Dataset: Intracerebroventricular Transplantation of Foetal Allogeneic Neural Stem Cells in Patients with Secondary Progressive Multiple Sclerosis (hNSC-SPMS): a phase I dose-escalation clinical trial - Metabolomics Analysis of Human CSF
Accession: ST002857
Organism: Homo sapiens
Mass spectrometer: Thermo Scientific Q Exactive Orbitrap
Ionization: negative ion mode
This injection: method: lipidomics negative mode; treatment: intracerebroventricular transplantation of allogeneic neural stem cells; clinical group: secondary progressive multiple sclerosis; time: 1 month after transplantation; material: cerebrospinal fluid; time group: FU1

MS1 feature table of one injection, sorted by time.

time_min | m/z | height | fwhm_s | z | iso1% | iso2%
1.79 | 210.0297 | 1.4e4 | 4 | - | - | -
1.79 | 237.1608 | 1.0e4 | 5 | - | - | -
1.79 | 226.1559 | 8.3e3 | 6 | - | - | -
1.80 | 168.0188 | 2.6e4 | 7 | - | - | -
1.80 | 239.1647 | 1.1e4 | 4 | - | - | -
1.80 | 238.8917 | 1.3e4 | 26 | - | - | -
1.80 | 247.1450 | 1.1e4 | 7 | - | - | -
1.81 | 239.4450 | 3.9e4 | 2 | - | - | -
1.81 | 159.0554 | 9.1e3 | 8 | - | - | -
1.82 | 222.6842 | 2.1e4 | 2 | - | - | -
1.82 | 286.2029 | 1.2e4 | 11 | - | - | -
1.82 | 719.3448 | 1.2e4 | 4 | - | - | -
1.82 | 175.1332 | 1.0e4 | 6 | - | - | -
1.82 | 226.1081 | 1.0e4 | 3 | - | - | -
1.82 | 247.1202 | 9.7e3 | 3 | - | - | -
1.82 | 197.1176 | 9.2e3 | 3 | - | - | -
1.82 | 417.0188 | 9.0e3 | 3 | - | - | -
1.82 | 185.1287 | 9.6e3 | 3 | - | - | -
1.82 | 185.0813 | 8.9e3 | 3 | - | - | -
1.82 | 179.1012 | 8.3e3 | 4 | - | - | -
1.82 | 305.0313 | 8.0e3 | 4 | - | - | -
1.82 | 166.0612 | 7.4e3 | 4 | - | - | -
1.83 | 377.0039 | 9.8e4 | 4 | 1 | 27 | -
1.84 | 293.1800 | 4.0e4 | 5 | - | - | -
1.84 | 248.0797 | 1.1e4 | 4 | - | - | -
1.84 | 282.1463 | 8.9e3 | 3 | - | - | -
1.84 | 271.2282 | 2.5e4 | 34 | - | - | -
1.84 | 320.1977 | 9.9e3 | 8 | - | - | -
1.84 | 316.9788 | 9.8e3 | 6 | - | - | -
1.85 | 265.1481 | 9.8e4 | 11 | 1 | 23 | -
1.85 | 445.1999 | 1.3e4 | 5 | - | - | -
1.85 | 184.0095 | 1.2e4 | 7 | - | - | -
1.85 | 334.9770 | 8.3e3 | 3 | - | - | -
1.86 | 333.1386 | 4.2e4 | 6 | - | - | -
1.86 | 182.1178 | 1.3e4 | 20 | - | - | -
1.86 | 306.1823 | 9.8e3 | 3 | - | - | -
1.86 | 292.1674 | 8.4e3 | 3 | - | - | -
1.87 | 317.9767 | 1.6e4 | 25 | - | - | -
1.87 | 278.1513 | 1.3e4 | 5 | - | - | -
1.87 | 168.0018 | 1.1e4 | 15 | - | - | -
1.87 | 187.1081 | 1.1e4 | 4 | - | - | -
1.87 | 214.0981 | 1.1e4 | 5 | - | - | -
1.87 | 231.1136 | 1.0e4 | 8 | - | - | -
1.87 | 184.1083 | 9.8e3 | 6 | - | - | -
1.87 | 173.0923 | 8.2e3 | 3 | - | - | -
1.87 | 135.0470 | 4.7e4 | 4 | - | - | -
1.87 | 250.1448 | 1.3e4 | 8 | - | - | -
1.87 | 327.1807 | 1.3e4 | 8 | - | - | -
1.87 | 235.1088 | 9.8e3 | 5 | - | - | -
1.87 | 183.1020 | 9.1e3 | 5 | - | - | -
1.88 | 429.3008 | 2.0e4 | 4 | - | - | -
1.88 | 305.2160 | 1.5e4 | 8 | - | - | -
1.88 | 282.1827 | 1.2e4 | 10 | - | - | -
1.88 | 285.0268 | 9.9e3 | 4 | - | - | -
1.88 | 169.0609 | 9.5e3 | 3 | - | - | -
1.89 | 761.3916 | 1.6e4 | 3 | - | - | -
1.89 | 489.2496 | 1.4e4 | 6 | - | - | -
1.89 | 508.1210 | 1.1e4 | 4 | - | - | -
1.89 | 270.1544 | 1.0e4 | 5 | - | - | -
1.89 | 302.0055 | 3.1e4 | 8 | - | - | -
1.89 | 351.0521 | 2.2e4 | 6 | - | - | -
1.89 | 231.1346 | 2.1e4 | 40 | - | - | -
1.89 | 225.1856 | 1.8e4 | 9 | - | - | -
1.89 | 242.0384 | 1.5e4 | 5 | - | - | -
1.89 | 241.1193 | 1.5e4 | 27 | - | - | -
1.89 | 136.0504 | 1.1e4 | 21 | - | - | -
1.90 | 349.0556 | 4.3e4 | 7 | - | - | -
1.90 | 374.0997 | 2.7e4 | 11 | - | - | -
1.90 | 303.0031 | 1.8e4 | 6 | - | - | -
1.90 | 595.1216 | 1.3e4 | 5 | - | - | -
1.90 | 387.0971 | 1.2e4 | 3 | - | - | -
1.90 | 333.2285 | 1.1e4 | 2 | - | - | -
1.90 | 157.7897 | 8.0e3 | 3 | - | - | -
1.91 | 242.2207 | 1.5e4 | 26 | - | - | -
1.91 | 202.1443 | 1.3e4 | 4 | - | - | -
1.91 | 126.0548 | 1.2e4 | 10 | - | - | -
1.91 | 218.1295 | 1.1e4 | 12 | - | - | -
1.91 | 167.1180 | 9.7e3 | 6 | - | - | -
1.91 | 144.0556 | 9.5e3 | 6 | - | - | -
1.91 | 368.2183 | 8.6e3 | 5 | - | - | -
1.92 | 277.1843 | 7.5e4 | 17 | 1 | 20 | -
1.92 | 499.0722 | 1.5e4 | 6 | - | - | -
1.92 | 375.0966 | 1.4e4 | 6 | - | - | -
1.92 | 498.0935 | 1.3e4 | 6 | - | - | -
1.92 | 377.0220 | 1.2e4 | 7 | - | - | -
1.92 | 303.0211 | 1.2e4 | 6 | - | - | -
1.92 | 149.0597 | 9.7e3 | 3 | - | - | -
1.92 | 135.0471 | 5.8e4 | 4 | - | - | -
1.92 | 270.2157 | 1.6e4 | 28 | - | - | -
1.92 | 217.0753 | 1.3e4 | 7 | - | - | -
1.92 | 169.0861 | 1.3e4 | 6 | - | - | -
1.92 | 329.0213 | 9.5e3 | 5 | - | - | -
1.93 | 271.9409 | 1.6e4 | 27 | - | - | -
1.93 | 231.1431 | 1.5e4 | 26 | - | - | -
1.93 | 524.1357 | 1.1e4 | 10 | - | - | -
1.94 | 281.1873 | 1.6e4 | 26 | - | - | -
1.94 | 426.0539 | 1.3e4 | 3 | - | - | -
1.94 | 337.2057 | 1.2e4 | 2 | - | - | -
1.94 | 134.0599 | 1.1e4 | 3 | - | - | -
1.94 | 184.1084 | 9.2e3 | 3 | - | - | -
